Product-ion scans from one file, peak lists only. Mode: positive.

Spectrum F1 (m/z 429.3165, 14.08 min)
429.322 999
429.318 424
429.315 330
429.312 209
371.164 101
369.279 106
221.191 120
136.116 122

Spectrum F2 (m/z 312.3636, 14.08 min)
312.370 282
312.367 999
312.364 750
312.361 266

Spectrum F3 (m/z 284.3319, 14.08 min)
284.337 320
284.334 999
284.331 537
284.329 173
284.289 19
284.241 27
283.189 66

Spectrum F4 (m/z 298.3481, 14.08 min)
298.351 999
200.236 22
186.226 120
125.135 80

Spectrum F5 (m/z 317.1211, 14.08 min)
317.124 999
317.122 818
317.119 459
300.692 167
243.120 222
233.862 239
188.953 234
126.977 186
126.970 160
98.963 208

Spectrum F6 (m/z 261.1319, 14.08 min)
261.133 999
261.131 207
261.128 126
206.974 23

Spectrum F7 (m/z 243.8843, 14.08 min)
218.086 792
157.051 926
127.057 999
125.022 719
107.968 658
106.951 792

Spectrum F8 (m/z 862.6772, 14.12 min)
201.246 98
201.242 76
200.243 470
200.241 999
200.238 325
200.236 150

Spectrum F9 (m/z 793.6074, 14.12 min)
131.163 46
130.161 999

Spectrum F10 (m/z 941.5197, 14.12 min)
941.533 855
941.528 316
941.523 999
941.508 159
937.556 106
929.488 103
596.005 139
399.190 119
222.142 121
148.088 103

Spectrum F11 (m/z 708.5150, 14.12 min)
708.522 624
708.513 999
706.517 88
664.469 183
664.457 390
663.463 150
663.455 322
495.263 103
241.229 83
102.128 204

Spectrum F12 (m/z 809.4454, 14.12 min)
809.447 999
807.420 50
805.500 51
804.491 42
801.495 104
746.280 41
689.313 45
656.379 82
631.240 44
153.056 75

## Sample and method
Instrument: timsTOF fleX
Sample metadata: method: timsTOF fleX; run type: blank
Data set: TIMSCONVERT Raw Data LC-TIMS-MS/MS MALDI-TIMS-qTOF-DD MAALDI-TIMS-qTOF-IMS
Keywords: timsconvert, penicillium, vibrio cholerae
Accession: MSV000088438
